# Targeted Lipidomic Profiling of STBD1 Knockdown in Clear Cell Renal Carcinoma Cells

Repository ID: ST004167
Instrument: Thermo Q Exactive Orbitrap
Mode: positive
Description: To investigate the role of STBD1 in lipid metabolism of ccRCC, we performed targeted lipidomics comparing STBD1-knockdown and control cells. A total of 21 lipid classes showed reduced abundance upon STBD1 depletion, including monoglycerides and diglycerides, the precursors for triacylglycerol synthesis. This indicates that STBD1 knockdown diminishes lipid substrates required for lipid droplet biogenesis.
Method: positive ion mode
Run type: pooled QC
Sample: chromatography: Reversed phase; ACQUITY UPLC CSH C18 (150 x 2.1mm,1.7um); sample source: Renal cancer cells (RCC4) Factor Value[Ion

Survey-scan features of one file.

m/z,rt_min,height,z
768.5779,7.28,2.7e5,-
703.4543,7.28,2.6e5,1
686.1819,7.28,2.1e5,-
654.5302,7.28,1.8e5,-
687.1824,7.28,1.6e5,-
719.4286,7.28,1.2e5,-
688.1806,7.28,1.2e5,-
726.5312,7.28,7.8e4,-
413.3258,7.28,7.4e4,-
928.5925,7.28,7.2e4,-
548.4026,7.28,7.1e4,-
933.5458,7.28,6.5e4,-
425.1974,7.28,5.1e4,-
740.5245,7.28,4.7e4,-
255.1952,7.28,4.7e4,-
955.5279,7.28,4.3e4,-
677.5593,7.31,4.7e5,1
699.5411,7.31,1.2e5,-
762.5071,7.33,7.3e4,1
858.4829,7.36,5.5e5,1
942.5766,7.36,1.8e5,1
928.5592,7.36,1.7e5,1
899.5093,7.36,1.2e5,1
573.3098,7.36,1.2e5,1
707.3827,7.36,1.1e5,1
863.4386,7.36,7.6e4,1
914.5450,7.36,6.3e4,1
885.4942,7.36,5.4e4,1
841.4560,7.36,3.9e4,-
626.2158,7.39,2.0e5,1
601.5196,7.39,1.9e5,1
613.6246,7.39,1.3e5,1
883.5313,7.39,6.4e4,1
861.5495,7.39,5.8e4,1
905.5139,7.39,4.9e4,-
538.5198,7.42,1.1e5,1
662.4757,7.42,4.0e4,1
731.5418,7.44,6.6e5,1
810.5291,7.44,4.8e4,-
698.5570,7.47,1.6e5,1
680.5457,7.47,9.2e4,-
760.5127,7.47,5.0e4,1
923.6469,7.47,3.6e4,2
689.5595,7.50,8.2e5,1
720.5387,7.50,5.3e5,1
496.5090,7.50,3.1e5,1
711.5413,7.50,2.1e5,1
885.5489,7.50,1.2e5,1
907.5309,7.50,1.1e5,1
856.5859,7.50,1.0e5,1
902.5759,7.50,1.0e5,1
703.5748,7.50,9.9e4,-
840.5775,7.50,4.4e4,1
870.5906,7.50,3.6e4,-
850.2516,7.52,6.8e5,1
625.5194,7.52,3.4e5,1
852.5589,7.52,3.3e5,1
830.5765,7.52,2.6e5,1
874.5412,7.52,2.1e5,1
847.6039,7.52,1.7e5,1
877.2627,7.52,1.4e5,-
929.5132,7.52,8.8e4,1
879.2600,7.52,8.6e4,1
569.5415,7.52,6.5e4,-
942.5284,7.52,6.1e4,-
809.6840,7.52,4.3e4,1
342.3085,7.52,3.8e4,-
563.5036,7.55,4.5e4,-
628.5877,7.58,1.4e5,1
878.5738,7.58,5.6e4,-
1340.9001,7.60,1.2e5,2
480.5504,7.60,4.9e4,-
692.5225,7.63,5.9e5,1
688.4918,7.63,4.5e4,1
771.5146,7.66,1.4e5,1
870.5231,7.66,1.2e5,1
525.4985,7.66,9.5e4,-
931.5280,7.66,7.3e4,1
766.5611,7.66,6.3e4,-
901.6347,7.66,4.4e4,2
802.5357,7.68,7.3e5,1
627.5348,7.68,5.2e5,1
313.2735,7.68,4.9e5,1
904.5903,7.68,1.7e5,1
887.5641,7.68,1.5e5,1
909.5464,7.68,1.5e5,1
749.5332,7.68,1.2e5,1
1215.7699,7.68,1.2e5,-
589.5190,7.68,1.1e5,1
613.5189,7.68,1.0e5,-
818.5682,7.68,9.1e4,1
818.5104,7.68,8.2e4,-
793.4975,7.68,7.5e4,-
882.6000,7.68,7.4e4,-
883.6036,7.68,7.0e4,-
736.5851,7.68,5.7e4,-
861.4892,7.68,4.8e4,-
860.4942,7.68,4.3e4,-
604.4785,7.68,3.7e4,-
1384.8332,7.71,9.7e4,-
570.4579,7.71,8.2e4,-
385.2734,7.71,7.2e4,-
879.6201,7.71,6.4e4,2
823.5808,7.71,6.3e4,1
764.5226,7.71,5.9e4,-
636.4966,7.71,5.3e4,-
805.5414,7.71,5.0e4,-
724.6314,7.71,5.0e4,-
250.9876,7.71,4.6e4,-
227.1275,7.71,4.5e4,-
719.5707,7.71,4.3e4,-
536.1654,7.71,4.0e4,3
478.4618,7.71,3.6e4,-
740.5459,7.74,8.3e5,1
726.5313,7.74,8.2e5,1
712.5146,7.74,4.6e5,1
703.4541,7.74,3.3e5,1
696.5387,7.74,2.8e5,1
547.3995,7.74,2.5e5,-
719.4283,7.74,2.2e5,1
1087.6855,7.74,1.5e5,1
810.5286,7.74,1.4e5,1
674.5562,7.74,1.2e5,-
639.5348,7.74,8.2e4,-
267.1953,7.74,7.9e4,-
413.3259,7.74,7.5e4,-
280.2350,7.74,4.8e4,-
269.2473,7.74,4.6e4,-
795.5127,7.74,4.6e4,-
735.5005,7.74,3.9e4,-
584.5614,7.76,7.4e5,1
777.5365,7.76,1.4e5,-
540.5353,7.76,1.1e5,1
896.5382,7.76,1.0e5,1
396.4199,7.76,6.2e4,-
887.5030,7.76,5.8e4,-
831.5580,7.76,5.7e4,-
845.5290,7.76,4.9e4,-
759.5638,7.76,4.1e4,-
227.2003,7.76,4.0e4,-
666.5340,7.76,3.9e4,-
832.5107,7.76,3.6e4,-
664.5277,7.79,3.1e5,-
797.5300,7.79,2.5e5,1
1231.7642,7.79,2.3e5,1
1226.8080,7.79,2.1e5,1
1247.7372,7.79,1.9e5,1
819.5126,7.79,1.7e5,1
846.5245,7.79,9.5e4,-
793.5782,7.82,8.0e4,-
858.1105,7.82,6.2e4,-
742.5288,7.82,4.3e4,-
778.5358,7.84,6.6e5,1
520.5090,7.84,2.8e5,-
1006.6672,7.84,2.2e5,1
554.5871,7.84,1.3e5,1
1062.6342,7.84,9.0e4,-
538.5194,7.84,8.8e4,-
686.5091,7.84,7.8e4,-
794.5065,7.84,7.1e4,-
721.4866,7.84,5.1e4,-
428.3848,7.84,5.0e4,-
808.5106,7.84,3.6e4,-
740.5205,7.87,4.2e5,-
693.6003,7.87,3.3e5,1
768.5507,7.87,1.8e5,-
675.5895,7.87,1.6e5,-
834.5876,7.87,1.6e5,-
665.5306,7.87,1.2e5,-
609.4334,7.87,9.1e4,-
922.4993,7.87,7.5e4,1
473.2650,7.87,5.2e4,-
594.5249,7.87,5.1e4,-
872.5385,7.87,4.8e4,-
748.5479,7.87,4.5e4,-
299.2214,7.87,4.2e4,-
847.5270,7.87,4.2e4,-
252.2036,7.87,4.0e4,-
688.5248,7.87,4.0e4,-
700.5717,7.87,3.6e4,-
738.5067,7.90,7.6e5,1
569.5411,7.90,7.3e5,-
686.5565,7.90,2.8e5,-
843.6811,7.90,2.6e5,1
346.3329,7.90,2.3e5,-
854.5125,7.90,2.1e5,1
1506.0999,7.90,1.7e5,1
763.5364,7.90,1.6e5,-
1550.0589,7.90,1.6e5,1
1528.0804,7.90,1.5e5,1
299.2578,7.90,1.4e5,1
780.5114,7.90,1.3e5,1
829.6646,7.90,1.0e5,-
760.4893,7.90,1.0e5,-
722.5537,7.90,9.9e4,-
785.5760,7.90,8.8e4,-
787.6171,7.90,6.7e4,1
848.4948,7.90,6.3e4,-
916.4812,7.90,5.6e4,-
836.0961,7.90,4.6e4,2
